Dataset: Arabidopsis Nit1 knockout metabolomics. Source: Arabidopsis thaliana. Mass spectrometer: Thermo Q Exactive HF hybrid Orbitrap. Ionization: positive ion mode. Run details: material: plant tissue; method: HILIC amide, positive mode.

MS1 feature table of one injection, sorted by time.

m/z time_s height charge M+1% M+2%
170.058 541 3.8e6 1 5 -
266.075 541 1.9e6 - - -
61.022 541 1.2e6 - - -
199.132 541 1.2e6 2 22 -
245.090 541 9.8e5 - - -
309.146 541 9.5e5 - - -
188.151 541 4.9e6 1 9 -
206.152 542 5.2e6 2 24 -
187.071 542 4.6e6 - - -
100.076 543 6.6e6 - - -
189.160 543 1.2e6 - - -
247.177 543 7.8e5 - - -
353.124 543 3.5e6 - - -
339.108 543 2.1e6 - - -
206.055 543 1.7e6 - - -
222.029 543 1.3e6 - - -
242.078 543 9.8e5 - - -
492.196 544 3.5e6 1 17 -
304.151 544 2.7e6 - - -
86.097 544 1.7e6 - - -
156.077 544 1.3e6 - - -
164.074 544 1.1e6 - - -
321.129 544 3.1e6 - - -
181.060 544 1.5e6 - - -
187.163 544 1.5e6 - - -
91.783 544 1.3e6 - - -
262.051 544 1.1e6 - - -
273.064 544 8.6e5 - - -
74.024 544 7.0e6 1 5 -
132.126 544 5.0e6 - - -
125.000 544 3.5e6 - - -
91.058 544 3.3e6 - - -
136.057 544 2.6e6 - - -
119.053 544 2.0e6 - - -
184.763 544 1.2e6 - - -
183.388 544 1.2e6 - - -
244.202 544 9.1e5 - - -
104.107 544 8.4e5 - - -
296.161 545 1.4e6 - - -
77.039 545 8.0e5 - - -
185.071 545 3.8e6 - - -
72.081 546 4.9e6 - - -
60.056 546 1.7e6 - - -
97.076 546 1.4e6 - - -
233.655 546 1.1e6 - - -
129.313 546 8.0e5 - - -
184.081 546 6.7e6 - - -
369.250 546 5.7e6 1 20 -
184.086 546 3.2e6 - - -
184.058 546 2.1e6 - - -
132.135 546 1.7e6 - - -
98.984 546 5.1e6 - - -
273.108 546 5.0e6 1 12 -
77.281 546 3.5e6 - - -
77.282 546 2.3e6 - - -
180.087 546 1.2e6 - - -
323.109 546 1.2e6 - - -
181.062 546 9.6e5 - - -
180.132 546 9.6e5 - - -
261.054 547 2.4e6 - - -
163.071 547 1.3e6 - - -
300.119 547 5.5e6 1 12 -
343.234 547 2.4e6 - - -
174.160 547 9.7e5 - - -
222.061 547 9.7e5 - - -
142.027 548 3.8e6 - - -
172.121 548 3.7e6 2 21 -
205.082 548 3.2e6 - - -
309.109 548 2.1e6 - - -
309.113 548 1.7e6 - - -
292.122 548 1.5e6 - - -
337.161 548 1.1e6 - - -
358.210 548 8.4e5 - - -
342.140 548 6.1e6 1 16 13
324.129 548 1.2e6 - - -
188.151 548 8.1e5 - - -
130.086 549 4.3e6 1 10 -
360.150 549 1.6e6 - - -
270.100 549 1.0e6 - - -
252.108 549 3.0e6 1 12 -
321.130 550 4.3e6 1 17 -
100.076 550 6.5e6 - - -
128.071 550 4.8e6 - - -
190.157 550 3.6e6 - - -
106.050 550 2.1e6 - - -
84.081 550 2.0e6 - - -
276.119 550 2.1e6 - - -
233.161 550 1.1e6 - - -
282.119 550 9.6e5 - - -
220.082 551 6.9e6 1 10 -
238.092 551 4.5e6 - - -
259.093 551 4.3e6 1 13 -
219.098 551 2.6e6 - - -
266.088 551 1.6e6 - - -
244.166 551 1.1e6 - - -
124.096 552 1.2e6 - - -
434.187 553 3.5e6 1 16 -
439.143 553 1.2e6 - - -
417.161 553 9.5e5 - - -
550.199 553 9.3e5 - - -
